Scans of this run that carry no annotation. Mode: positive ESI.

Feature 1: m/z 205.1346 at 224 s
138.077; 2 / 178.121; 54 / 179.123; 5 / 180.128; 2 / 196.130; 7 / 205.131; 100

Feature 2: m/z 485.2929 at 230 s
209.140; 50 / 267.121; 50 / 337.255; 51 / 412.277; 100 / 413.279; 96 / 430.299; 65 / 448.313; 55 / 466.313; 50 / 470.284; 88 / 476.780; 47

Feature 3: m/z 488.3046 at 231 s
110.036; 7 / 196.046; 7 / 263.042; 6 / 331.688; 9 / 395.261; 7 / 413.269; 10 / 430.302; 8 / 470.290; 10 / 486.259; 8 / 488.300; 100

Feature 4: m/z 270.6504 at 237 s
109.098; 38 / 166.088; 40 / 175.120; 38 / 197.097; 41 / 206.121; 47 / 233.078; 44 / 234.081; 52 / 244.134; 87 / 253.141; 74 / 262.144; 100

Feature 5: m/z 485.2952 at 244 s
227.140; 24 / 337.254; 45 / 338.254; 15 / 412.284; 100 / 413.276; 14 / 430.293; 17 / 448.306; 23 / 466.317; 43 / 470.291; 58 / 485.291; 39

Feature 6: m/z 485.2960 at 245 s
158.079; 23 / 213.165; 29 / 337.252; 57 / 412.285; 100 / 413.280; 36 / 430.291; 55 / 466.315; 41 / 467.315; 22 / 470.289; 51 / 485.295; 50

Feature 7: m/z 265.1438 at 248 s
120.977; 9 / 163.058; 6 / 263.162; 11 / 265.142; 100

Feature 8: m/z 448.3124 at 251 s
158.082; 14 / 209.132; 19 / 227.142; 12 / 319.241; 14 / 337.251; 38 / 412.284; 100 / 413.287; 51 / 430.296; 37 / 431.297; 18 / 448.309; 14

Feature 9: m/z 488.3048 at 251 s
337.254; 3 / 412.282; 9 / 413.273; 7 / 430.295; 6 / 470.287; 5 / 476.781; 3 / 485.793; 8 / 486.249; 6 / 486.293; 3 / 488.298; 100

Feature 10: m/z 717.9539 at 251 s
337.251; 24 / 412.282; 81 / 413.286; 31 / 430.294; 42 / 448.305; 31 / 466.315; 62 / 467.320; 35 / 504.262; 100 / 505.264; 39 / 717.944; 48

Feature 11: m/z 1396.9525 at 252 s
412.283; 31 / 430.295; 60 / 431.297; 17 / 448.306; 48 / 449.308; 12 / 466.316; 100 / 467.320; 24 / 931.623; 54 / 932.626; 34 / 933.628; 11

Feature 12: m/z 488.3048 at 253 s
159.112; 4 / 319.242; 4 / 412.280; 10 / 413.264; 8 / 430.291; 4 / 431.296; 4 / 448.304; 5 / 470.286; 6 / 485.786; 5 / 488.299; 100

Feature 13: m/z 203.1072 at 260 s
112.976; 5 / 156.032; 3 / 163.118; 9 / 178.120; 10 / 196.126; 3 / 203.105; 100

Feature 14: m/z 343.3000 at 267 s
172.991; 9 / 183.172; 13 / 220.842; 8 / 240.231; 100 / 241.234; 22 / 242.114; 8 / 280.103; 8 / 292.058; 9 / 341.157; 6 / 341.234; 6

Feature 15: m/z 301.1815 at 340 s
93.070; 39 / 171.918; 36 / 183.086; 20 / 205.012; 30 / 235.091; 21 / 261.082; 22 / 279.088; 57 / 280.068; 32 / 280.092; 21 / 297.100; 100

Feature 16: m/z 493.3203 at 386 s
142.061; 5 / 167.063; 7 / 171.063; 5 / 178.029; 6 / 329.023; 6 / 493.313; 100

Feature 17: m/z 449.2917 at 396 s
142.059; 8 / 449.287; 100

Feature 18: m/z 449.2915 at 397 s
142.062; 7 / 156.073; 7 / 192.953; 7 / 199.100; 6 / 323.223; 10 / 331.225; 7 / 334.362; 9 / 391.660; 10 / 446.789; 8 / 449.287; 100

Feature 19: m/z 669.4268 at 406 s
186.085; 1 / 230.100; 1 / 414.268; 1 / 459.925; 2 / 501.478; 1 / 511.243; 1 / 612.011; 1 / 666.456; 1 / 669.421; 100

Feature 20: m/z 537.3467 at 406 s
188.102; 8 / 257.123; 7 / 272.058; 9 / 489.231; 7 / 534.297; 6 / 537.340; 100

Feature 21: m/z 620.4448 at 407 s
121.064; 14 / 133.085; 18 / 214.118; 9 / 219.135; 9 / 233.192; 12 / 277.214; 12 / 330.917; 9 / 603.409; 25 / 604.414; 21 / 620.439; 100

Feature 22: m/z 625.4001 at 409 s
287.151; 1 / 375.208; 1 / 437.179; 2 / 473.946; 2 / 562.348; 2 / 605.407; 1 / 625.393; 100

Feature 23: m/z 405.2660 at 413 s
134.073; 8 / 155.071; 5 / 253.082; 4 / 293.137; 8 / 405.262; 100

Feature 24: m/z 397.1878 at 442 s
84.104; 8 / 119.090; 8 / 167.090; 6 / 207.062; 15 / 287.161; 8 / 301.140; 44 / 394.323; 9 / 395.266; 9 / 395.314; 7 / 397.184; 100

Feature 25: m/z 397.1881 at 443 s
149.960; 7 / 195.069; 7 / 222.071; 7 / 233.069; 7 / 235.177; 7 / 301.140; 34 / 337.163; 7 / 340.235; 8 / 394.723; 13 / 397.183; 100

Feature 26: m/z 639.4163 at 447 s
181.069; 4 / 200.106; 4 / 253.144; 3 / 302.174; 4 / 307.993; 4 / 327.237; 4 / 361.158; 4 / 365.199; 5 / 553.296; 3 / 639.408; 100

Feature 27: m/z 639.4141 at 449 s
200.104; 5 / 215.091; 6 / 257.107; 5 / 279.153; 6 / 297.066; 8 / 301.137; 4 / 534.751; 6 / 606.186; 5 / 639.409; 100

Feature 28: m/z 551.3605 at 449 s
279.166; 9 / 287.150; 5 / 303.143; 5 / 465.241; 6 / 523.169; 6 / 551.354; 100

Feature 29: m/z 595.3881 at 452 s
301.144; 18 / 302.144; 3 / 315.194; 3 / 316.199; 3 / 317.120; 3 / 509.266; 7 / 510.283; 3 / 595.380; 100

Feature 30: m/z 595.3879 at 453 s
102.026; 4 / 170.102; 3 / 287.145; 4 / 301.143; 11 / 302.143; 4 / 321.209; 4 / 331.168; 4 / 347.172; 4 / 437.156; 3 / 595.382; 100

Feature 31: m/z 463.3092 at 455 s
111.041; 8 / 171.061; 6 / 176.964; 6 / 186.087; 11 / 199.096; 8 / 317.953; 7 / 328.183; 6 / 337.166; 9 / 406.266; 5 / 463.303; 100

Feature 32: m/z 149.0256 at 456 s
111.055; 7 / 120.999; 6 / 121.029; 16 / 121.095; 5 / 123.966; 4 / 128.989; 5 / 149.023; 100

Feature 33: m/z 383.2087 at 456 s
281.221; 31 / 297.066; 37 / 301.143; 28 / 307.147; 33 / 327.144; 100 / 381.121; 88

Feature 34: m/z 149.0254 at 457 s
92.870; 4 / 121.027; 21 / 123.965; 5 / 149.023; 100

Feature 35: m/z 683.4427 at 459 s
214.121; 3 / 261.053; 4 / 293.183; 5 / 301.148; 4 / 382.924; 3 / 383.212; 4 / 405.163; 4 / 413.270; 4 / 518.052; 3 / 683.435; 100

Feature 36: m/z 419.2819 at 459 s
293.141; 12 / 297.071; 5 / 375.227; 8 / 398.115; 7 / 399.118; 9 / 419.278; 100

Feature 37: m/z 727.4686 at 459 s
225.081; 5 / 453.232; 5 / 486.253; 5 / 486.560; 5 / 653.943; 4 / 723.523; 3 / 727.461; 100

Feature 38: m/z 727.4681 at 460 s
299.047; 7 / 426.457; 7 / 582.109; 7 / 683.039; 5 / 723.520; 5 / 727.461; 100

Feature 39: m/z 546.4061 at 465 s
133.084; 39 / 133.107; 21 / 177.127; 38 / 247.202; 39 / 248.212; 25 / 291.238; 31 / 293.173; 44 / 529.375; 63 / 530.384; 21 / 546.400; 100

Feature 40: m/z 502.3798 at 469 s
121.063; 92 / 148.103; 25 / 247.207; 31 / 271.151; 49 / 359.204; 60 / 360.208; 43 / 381.191; 30 / 445.357; 25 / 485.345; 100 / 486.350; 60

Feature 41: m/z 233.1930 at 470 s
132.993; 7 / 133.065; 5 / 161.106; 8 / 163.074; 6 / 171.100; 5 / 175.111; 9 / 187.108; 8 / 201.125; 11 / 217.159; 29 / 233.190; 100

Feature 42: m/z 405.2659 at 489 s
111.007; 15 / 129.017; 56 / 139.001; 52 / 157.013; 49 / 185.080; 100 / 213.076; 18 / 217.034; 35 / 259.153; 59 / 260.158; 22 / 361.224; 23

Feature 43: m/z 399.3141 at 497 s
111.006; 18 / 129.019; 60 / 139.003; 44 / 157.014; 42 / 185.082; 100 / 213.076; 27 / 217.036; 38 / 259.155; 64 / 329.161; 17 / 361.217; 19

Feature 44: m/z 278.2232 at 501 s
121.101; 44 / 135.119; 60 / 147.114; 39 / 149.024; 48 / 149.131; 51 / 163.148; 100 / 181.127; 41 / 231.173; 47 / 241.197; 38 / 278.220; 50

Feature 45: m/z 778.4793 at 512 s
281.137; 4 / 316.231; 5 / 365.192; 9 / 376.247; 100 / 377.247; 20 / 379.183; 5 / 425.212; 67 / 426.217; 20 / 427.220; 4 / 455.296; 4

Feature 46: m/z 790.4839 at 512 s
343.213; 9 / 365.195; 7 / 387.295; 9 / 388.246; 70 / 389.248; 21 / 391.240; 9 / 393.221; 12 / 397.064; 9 / 425.214; 100 / 669.689; 9

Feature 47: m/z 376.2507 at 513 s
112.074; 5 / 150.119; 8 / 164.107; 8 / 200.127; 5 / 227.102; 7 / 291.193; 5 / 376.246; 100

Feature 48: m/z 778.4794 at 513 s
264.122; 7 / 281.137; 6 / 316.220; 6 / 365.192; 12 / 366.201; 8 / 376.245; 92 / 377.249; 26 / 425.214; 100 / 426.220; 18 / 427.219; 10

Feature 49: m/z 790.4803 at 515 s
281.139; 8 / 388.246; 93 / 389.252; 31 / 390.250; 11 / 391.238; 15 / 392.253; 8 / 422.206; 8 / 425.215; 100 / 426.220; 23 / 427.219; 12

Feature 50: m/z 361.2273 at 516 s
111.004; 11 / 129.020; 42 / 130.022; 14 / 139.003; 20 / 157.012; 8 / 157.101; 6 / 185.081; 100 / 186.083; 8 / 259.156; 41 / 260.169; 6

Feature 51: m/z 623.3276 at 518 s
273.098; 3 / 296.103; 6 / 324.132; 7 / 373.170; 5 / 401.202; 4 / 422.209; 100 / 422.710; 48 / 423.210; 13 / 423.709; 3 / 459.192; 3

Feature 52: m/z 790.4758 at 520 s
279.063; 4 / 365.197; 6 / 388.245; 100 / 389.251; 35 / 391.241; 14 / 392.246; 8 / 425.215; 78 / 426.220; 20 / 427.222; 9 / 587.707; 5

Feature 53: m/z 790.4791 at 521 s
53.913; 9 / 351.050; 13 / 365.195; 15 / 388.246; 97 / 389.250; 23 / 391.246; 23 / 392.254; 13 / 425.214; 100 / 426.220; 30 / 427.222; 14

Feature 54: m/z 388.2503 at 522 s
149.023; 16 / 149.104; 4 / 276.125; 6 / 277.183; 4 / 386.198; 3 / 386.280; 3 / 388.247; 100

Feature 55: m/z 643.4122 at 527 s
232.137; 11 / 262.170; 7 / 285.137; 7 / 325.206; 10 / 341.178; 100 / 342.183; 28 / 357.148; 7 / 359.191; 9 / 530.834; 8 / 641.309; 8

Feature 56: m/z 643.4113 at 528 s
248.152; 9 / 307.168; 7 / 307.225; 8 / 325.199; 21 / 341.179; 100 / 342.183; 45 / 359.184; 23 / 425.217; 9 / 426.230; 8 / 643.407; 10

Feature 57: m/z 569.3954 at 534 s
215.143; 7 / 341.179; 100 / 342.179; 25 / 343.186; 7 / 345.165; 5 / 354.233; 4 / 359.188; 7 / 360.187; 6 / 567.294; 9 / 567.351; 12

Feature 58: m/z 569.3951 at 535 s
210.106; 6 / 341.027; 6 / 341.178; 100 / 342.180; 28 / 343.194; 6 / 359.190; 16 / 360.192; 8 / 369.094; 7 / 566.508; 9 / 567.317; 9

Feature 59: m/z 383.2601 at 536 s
97.101; 47 / 266.327; 47 / 267.167; 37 / 267.208; 48 / 270.063; 61 / 285.173; 44 / 341.174; 100 / 381.194; 40 / 381.240; 42 / 381.288; 50

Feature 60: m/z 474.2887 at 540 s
131.082; 7 / 165.125; 8 / 202.121; 16 / 229.215; 11 / 285.174; 7 / 303.181; 11 / 354.249; 9 / 364.166; 7 / 413.301; 7 / 474.283; 100

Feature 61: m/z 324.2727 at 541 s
125.062; 28 / 168.085; 28 / 169.087; 59 / 267.167; 35 / 281.185; 100 / 281.236; 29 / 285.176; 23 / 299.193; 48 / 304.191; 24

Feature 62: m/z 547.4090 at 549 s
293.178; 51 / 294.183; 17 / 311.190; 100 / 312.189; 14 / 329.202; 42 / 330.208; 8 / 422.315; 7 / 463.215; 7 / 545.370; 12 / 547.402; 30

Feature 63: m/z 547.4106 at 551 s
293.180; 60 / 294.181; 15 / 311.190; 100 / 312.196; 25 / 313.206; 7 / 329.201; 47 / 330.203; 7 / 331.203; 6 / 545.362; 5 / 547.403; 17

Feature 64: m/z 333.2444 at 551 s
152.110; 8 / 194.078; 6 / 224.129; 64 / 293.179; 8 / 294.190; 5 / 311.192; 16 / 312.192; 5 / 313.281; 8 / 331.264; 16 / 333.240; 100

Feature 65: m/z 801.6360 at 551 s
293.178; 54 / 294.183; 10 / 311.190; 85 / 312.194; 23 / 329.199; 41 / 330.205; 9 / 413.266; 6 / 547.404; 100 / 548.406; 34 / 549.410; 10

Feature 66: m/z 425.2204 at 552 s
149.134; 71 / 151.078; 64 / 176.091; 73 / 200.968; 69 / 270.109; 69 / 293.181; 51 / 311.188; 100 / 329.195; 78 / 366.205; 54 / 423.244; 93

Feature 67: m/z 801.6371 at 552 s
293.178; 81 / 294.184; 14 / 311.190; 75 / 312.191; 26 / 329.198; 54 / 330.206; 14 / 547.402; 100 / 548.407; 33 / 549.415; 9 / 551.401; 9

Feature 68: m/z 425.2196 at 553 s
149.016; 5 / 171.003; 5 / 293.175; 7 / 311.192; 8 / 312.193; 10 / 330.201; 7 / 365.197; 9 / 423.038; 5 / 423.278; 7 / 425.214; 100

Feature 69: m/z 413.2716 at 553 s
211.093; 10 / 211.116; 8 / 297.274; 9 / 301.137; 13 / 313.178; 6 / 333.241; 13 / 411.204; 6 / 411.299; 8 / 411.339; 7 / 413.267; 100

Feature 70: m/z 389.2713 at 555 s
149.024; 22 / 150.031; 4 / 167.037; 6 / 311.146; 7 / 313.139; 6 / 347.220; 6 / 348.977; 4 / 387.245; 11 / 387.295; 7 / 389.266; 100

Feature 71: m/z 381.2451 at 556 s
197.080; 9 / 293.179; 16 / 311.188; 41 / 312.196; 12 / 329.196; 32 / 339.191; 10 / 378.330; 13 / 379.282; 16 / 379.341; 20 / 381.241; 100

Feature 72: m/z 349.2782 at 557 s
165.126; 21 / 171.002; 21 / 213.048; 20 / 249.145; 100 / 289.212; 17 / 309.150; 23 / 311.155; 41 / 327.163; 44 / 329.162; 59 / 347.260; 26

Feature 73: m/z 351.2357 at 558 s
185.007; 15 / 199.021; 8 / 249.146; 28 / 311.151; 18 / 312.158; 9 / 313.145; 8 / 313.177; 10 / 329.161; 12 / 349.213; 29 / 351.231; 100

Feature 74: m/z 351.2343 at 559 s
142.999; 10 / 282.264; 8 / 309.143; 9 / 311.153; 19 / 313.178; 23 / 327.159; 19 / 329.164; 14 / 349.214; 24 / 349.266; 12 / 351.229; 100

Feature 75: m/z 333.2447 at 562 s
119.082; 2 / 195.085; 2 / 219.173; 2 / 224.129; 8 / 291.194; 2 / 293.180; 2 / 313.276; 5 / 317.130; 2 / 331.268; 2 / 333.241; 100

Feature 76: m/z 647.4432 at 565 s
83.906; 6 / 271.165; 6 / 327.214; 10 / 343.196; 100 / 344.199; 21 / 345.206; 7 / 359.161; 8 / 361.206; 38 / 362.207; 7 / 371.223; 10

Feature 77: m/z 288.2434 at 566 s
95.080; 6 / 118.043; 10 / 133.064; 42 / 157.101; 8 / 161.059; 100 / 175.117; 9 / 179.070; 44 / 263.083; 6 / 269.227; 13 / 270.227; 7

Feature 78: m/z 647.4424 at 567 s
171.035; 4 / 343.152; 6 / 343.194; 100 / 344.197; 24 / 345.204; 5 / 347.188; 5 / 351.199; 5 / 361.204; 34 / 362.209; 10 / 367.253; 4

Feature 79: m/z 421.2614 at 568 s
121.102; 7 / 129.017; 7 / 153.055; 10 / 309.124; 8 / 317.249; 4 / 343.189; 5 / 379.245; 4 / 388.094; 5 / 419.302; 11 / 421.255; 100

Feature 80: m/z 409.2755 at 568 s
115.119; 8 / 121.099; 8 / 133.103; 10 / 169.105; 9 / 267.085; 9 / 305.207; 12 / 317.200; 9 / 407.239; 9 / 407.306; 11 / 409.270; 100

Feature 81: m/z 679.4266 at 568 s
321.236; 13 / 330.196; 5 / 344.182; 6 / 349.212; 11 / 351.220; 5 / 360.229; 6 / 401.252; 6 / 676.388; 8 / 677.447; 8 / 679.418; 100

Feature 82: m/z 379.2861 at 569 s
152.995; 7 / 187.111; 6 / 207.127; 8 / 250.088; 10 / 323.203; 7 / 339.191; 7 / 340.228; 8 / 343.200; 7 / 377.271; 7 / 379.283; 100

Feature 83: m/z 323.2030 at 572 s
119.083; 13 / 123.112; 9 / 133.105; 7 / 139.166; 7 / 147.076; 7 / 163.149; 7 / 213.124; 7 / 263.237; 9 / 279.230; 10 / 323.199; 100

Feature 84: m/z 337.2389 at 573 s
139.005; 54 / 225.039; 94 / 335.169; 100 / 335.218; 89

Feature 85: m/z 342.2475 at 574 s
117.070; 75 / 180.102; 84 / 225.163; 77 / 256.989; 66 / 280.197; 79 / 282.217; 80 / 285.221; 100 / 296.242; 75 / 301.220; 64 / 303.232; 89

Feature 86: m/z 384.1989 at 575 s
105.066; 26 / 165.129; 17 / 323.198; 36 / 340.055; 19 / 343.202; 20 / 343.688; 16 / 381.242; 16 / 381.293; 38 / 382.305; 22 / 384.195; 100

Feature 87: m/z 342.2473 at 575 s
117.071; 9 / 146.095; 11 / 185.122; 10 / 192.097; 8 / 267.208; 8 / 285.224; 9 / 296.234; 18 / 303.230; 8 / 325.241; 14 / 342.242; 100

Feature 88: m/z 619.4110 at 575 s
152.000; 5 / 159.118; 4 / 187.157; 4 / 323.199; 100 / 324.198; 16 / 337.203; 9 / 338.167; 5 / 339.160; 10 / 340.167; 4 / 357.174; 15

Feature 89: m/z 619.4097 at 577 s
323.198; 100 / 324.200; 11 / 337.161; 6 / 339.164; 17 / 341.191; 8 / 343.195; 7 / 357.178; 12 / 358.185; 12 / 470.294; 9 / 619.406; 10

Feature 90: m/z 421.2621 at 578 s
125.058; 5 / 153.054; 14 / 171.065; 2 / 171.140; 2 / 172.142; 1 / 227.128; 1 / 249.112; 1 / 309.127; 2 / 323.198; 1 / 421.256; 100

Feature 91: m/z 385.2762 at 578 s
176.978; 2 / 307.227; 2 / 344.226; 2 / 344.262; 2 / 367.327; 2 / 382.296; 6 / 383.220; 4 / 383.253; 8 / 383.289; 3 / 385.272; 100

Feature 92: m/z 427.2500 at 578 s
197.075; 7 / 281.138; 4 / 301.134; 5 / 325.269; 6 / 359.186; 7 / 365.197; 8 / 393.795; 7 / 394.300; 7 / 425.212; 58 / 425.285; 100

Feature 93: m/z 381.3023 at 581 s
166.090; 4 / 175.153; 3 / 208.082; 4 / 219.171; 8 / 263.244; 4 / 339.250; 3 / 343.232; 3 / 379.247; 4 / 379.341; 3 / 381.297; 100

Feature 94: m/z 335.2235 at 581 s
136.120; 39 / 165.164; 42 / 168.029; 89 / 223.103; 100 / 224.092; 67 / 235.251; 54 / 333.247; 80 / 333.340; 85

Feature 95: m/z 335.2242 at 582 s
112.124; 48 / 149.022; 33 / 168.030; 100 / 223.089; 49 / 224.099; 35 / 235.205; 49 / 314.177; 42 / 333.244; 56 / 333.269; 81

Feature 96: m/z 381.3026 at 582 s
157.103; 48 / 321.237; 48 / 323.196; 100 / 340.720; 69 / 341.207; 58 / 367.692; 52 / 379.284; 78

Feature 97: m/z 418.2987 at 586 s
125.060; 45 / 145.098; 24 / 153.054; 87 / 154.056; 30 / 171.064; 42 / 227.126; 100 / 257.139; 22 / 335.255; 86 / 336.264; 48 / 418.293; 48

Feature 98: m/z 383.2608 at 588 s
126.968; 6 / 128.107; 5 / 139.116; 6 / 142.978; 5 / 159.122; 6 / 266.191; 5 / 341.202; 7 / 381.250; 7 / 381.298; 38 / 383.256; 100

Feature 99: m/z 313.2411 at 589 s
99.044; 33 / 121.100; 9 / 127.040; 100 / 128.044; 11 / 137.134; 6 / 183.102; 64 / 184.108; 9 / 201.113; 29 / 245.106; 10 / 271.227; 12

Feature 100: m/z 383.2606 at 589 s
122.097; 6 / 135.069; 6 / 153.059; 6 / 179.012; 6 / 179.113; 6 / 181.100; 6 / 321.251; 6 / 355.670; 6 / 381.299; 60 / 383.255; 100

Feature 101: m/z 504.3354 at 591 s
124.110; 7 / 162.129; 9 / 208.130; 8 / 235.132; 7 / 236.128; 14 / 305.174; 7 / 390.186; 7 / 444.311; 9 / 502.315; 41 / 504.329; 100

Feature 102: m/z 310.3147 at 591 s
99.045; 64 / 121.098; 23 / 127.038; 100 / 135.116; 46 / 183.101; 63 / 201.047; 19 / 225.170; 19 / 233.225; 29 / 251.236; 37 / 308.269; 23

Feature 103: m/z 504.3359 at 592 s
163.107; 31 / 179.069; 25 / 190.123; 45 / 218.114; 31 / 236.129; 41 / 237.130; 35 / 249.106; 32 / 332.186; 43 / 333.188; 30 / 502.315; 100

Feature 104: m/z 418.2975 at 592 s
257.132; 4 / 260.179; 4 / 306.168; 5 / 335.254; 12 / 336.252; 4 / 337.262; 4 / 377.243; 4 / 416.281; 9 / 418.291; 100

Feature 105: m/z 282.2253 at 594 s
134.097; 100 / 135.101; 8 / 139.152; 8 / 169.083; 8 / 170.097; 7 / 193.165; 12 / 198.960; 10 / 210.127; 12 / 211.135; 28 / 225.149; 12

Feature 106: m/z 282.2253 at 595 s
105.070; 6 / 133.098; 5 / 134.097; 62 / 135.100; 9 / 149.020; 5 / 184.100; 5 / 211.137; 14 / 212.140; 5 / 228.228; 5 / 282.221; 100

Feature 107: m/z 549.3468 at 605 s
149.092; 4 / 179.065; 4 / 225.071; 7 / 326.098; 4 / 377.194; 7 / 378.192; 5 / 437.218; 5 / 546.375; 10 / 547.381; 7 / 549.339; 100

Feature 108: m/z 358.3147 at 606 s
105.069; 36 / 106.070; 9 / 121.062; 11 / 122.096; 15 / 169.100; 9 / 340.338; 9 / 355.280; 9 / 356.257; 9 / 356.288; 8 / 358.309; 100

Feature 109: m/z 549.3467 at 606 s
207.061; 4 / 325.088; 4 / 331.219; 4 / 377.194; 10 / 437.211; 4 / 489.319; 7 / 490.317; 4 / 546.373; 4 / 547.374; 5 / 549.339; 100

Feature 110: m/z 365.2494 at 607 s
147.076; 4 / 205.159; 5 / 363.170; 5 / 363.247; 5 / 363.287; 100

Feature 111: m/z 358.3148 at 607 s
105.069; 31 / 106.074; 12 / 122.098; 16 / 169.159; 6 / 177.088; 8 / 183.141; 6 / 189.165; 10 / 343.271; 8 / 356.297; 7 / 358.311; 100

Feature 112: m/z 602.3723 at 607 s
150.127; 9 / 190.093; 9 / 228.137; 13 / 274.141; 26 / 292.154; 15 / 316.224; 11 / 370.208; 12 / 542.351; 11 / 599.356; 10 / 602.366; 100

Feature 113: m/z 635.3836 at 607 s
250.254; 15 / 251.093; 17 / 331.214; 15 / 463.232; 34 / 551.435; 17 / 575.352; 16 / 616.601; 21 / 632.415; 28 / 633.417; 19 / 635.378; 100

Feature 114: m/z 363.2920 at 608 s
109.101; 5 / 113.063; 5 / 129.025; 4 / 145.064; 4 / 171.118; 5 / 189.164; 4 / 360.327; 5 / 361.262; 6 / 361.302; 6 / 363.287; 100

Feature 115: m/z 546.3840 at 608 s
179.070; 27 / 189.055; 31 / 197.081; 42 / 207.064; 68 / 225.076; 100 / 243.087; 48 / 377.192; 48 / 378.196; 27 / 437.216; 37 / 489.319; 32

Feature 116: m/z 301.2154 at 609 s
163.151; 16 / 183.118; 16 / 239.234; 20 / 240.240; 38 / 257.245; 26 / 258.253; 100 / 275.255; 16 / 276.261; 30 / 285.224; 14 / 301.212; 44

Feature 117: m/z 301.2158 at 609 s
105.070; 15 / 117.071; 17 / 131.083; 19 / 161.097; 19 / 240.242; 46 / 257.248; 42 / 258.252; 100 / 275.260; 15 / 276.258; 28 / 301.212; 43

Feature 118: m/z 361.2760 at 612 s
105.071; 6 / 106.075; 12 / 115.038; 4 / 117.069; 5 / 189.164; 3 / 242.193; 4 / 267.313; 3 / 359.266; 4 / 359.311; 9 / 361.272; 100

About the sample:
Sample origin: Cyanobacteria
Instrument: maXis
Preparation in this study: Crude extracts of field-collected cyanobacteria analysed by LC-MS/MS on a Bruker maXis instrument.
Run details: material: field-collected marine cyanobacteria crude extract; method: maXis LC-MS/MS
Study: Marine Cyanobacteria of Panamanian and Red Sea Origin
Tags: cyanobacteria
